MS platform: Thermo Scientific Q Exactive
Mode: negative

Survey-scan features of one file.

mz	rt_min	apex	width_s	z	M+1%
136.863	18.36	5.3e4	5	-	-
136.863	18.40	5.1e4	3	-	-
165.020	18.44	9.6e4	10	-	-
118.993	18.47	1.9e5	4	-	-
99.926	18.47	9.2e4	44	-	-
339.927	18.48	1.0e5	50	-	-
154.939	18.48	7.3e4	38	-	-
136.863	18.48	6.1e4	7	-	-
91.030	18.49	6.9e4	14	-	-
248.893	18.50	1.3e5	35	-	-
134.895	18.51	4.5e5	49	-	-
119.076	18.51	1.8e5	5	-	-
114.934	18.51	8.0e4	46	-	-
103.015	18.51	7.7e4	56	-	-
117.929	18.52	1.7e5	46	-	-
136.892	18.52	1.5e5	43	-	-
161.913	18.54	2.9e5	32	-	-
231.943	18.54	1.9e5	42	-	-
118.993	18.54	1.7e5	7	-	-
165.020	18.54	8.7e4	2	-	-
115.921	18.54	7.1e4	32	-	-
316.921	18.54	6.5e4	36	-	-
94.951	18.54	5.9e4	44	-	-
158.939	18.55	2.2e5	44	-	-
250.892	18.55	5.9e4	32	-	-
135.895	18.55	5.7e4	44	-	-
279.960	18.55	5.6e4	58	-	-
118.993	18.59	1.8e5	10	-	-
357.938	18.59	1.4e5	49	-	-
304.086	18.60	1.1e5	44	-	-
165.020	18.60	9.9e4	4	-	-
257.240	18.61	5.7e4	25	-	-
136.863	18.62	6.2e4	11	-	-
76.970	18.63	2.5e5	106	-	-
221.874	18.63	1.7e5	44	-	-
303.997	18.63	6.5e4	58	-	-
118.927	18.63	4.6e4	34	-	-
118.918	18.65	5.7e4	38	-	-
96.985	18.65	5.3e4	97	-	-
148.952	18.67	1.0e5	78	-	-
141.020	18.67	9.1e4	7	-	-
159.939	18.72	8.5e4	49	-	-
136.863	18.72	6.6e4	5	-	-
223.872	18.73	7.2e4	47	-	-
160.935	18.74	2.3e5	54	-	-
118.994	18.75	1.4e5	15	-	-
165.041	18.77	1.3e5	48	-	-
132.057	18.77	1.1e5	2	-	-
165.020	18.77	1.0e5	12	-	-
91.030	18.77	9.1e4	22	-	-
257.240	18.77	6.7e4	46	-	-
120.057	18.77	6.4e4	8	-	-
136.863	18.81	6.8e4	7	-	-
165.020	18.90	9.0e4	4	-	-
119.076	18.91	1.6e5	24	-	-
91.030	18.91	8.5e4	24	-	-
154.940	18.93	5.3e4	14	-	-
165.041	18.96	1.2e5	11	-	-
155.064	18.99	6.3e4	50	-	-
165.020	19.01	1.2e5	8	-	-
165.020	19.14	1.0e5	11	-	-
165.020	19.22	9.6e4	4	-	-
96.960	19.25	1.0e5	2	-	-
165.021	19.28	9.8e4	13	-	-
141.071	19.33	5.1e4	37	-	-
118.993	19.37	1.5e5	4	-	-
165.041	19.38	1.2e5	4	-	-
118.994	19.43	1.4e5	3	-	-
114.936	19.46	1.9e5	2	-	-
119.077	19.46	1.6e5	8	-	-
165.020	19.47	9.8e4	4	-	-
165.041	19.54	1.2e5	10	-	-
165.021	19.55	9.2e4	7	-	-
257.240	19.58	4.9e4	6	-	-
114.936	19.62	2.2e5	10	-	-
165.020	19.67	9.1e4	7	-	-
114.936	19.69	2.5e5	5	-	-
114.936	19.75	2.6e5	8	-	-
148.952	19.77	8.9e4	9	-	-
118.994	19.87	1.7e5	3	-	-
119.077	19.87	1.3e5	9	-	-
165.020	19.90	1.1e5	16	-	-
148.952	19.95	8.1e4	6	-	-
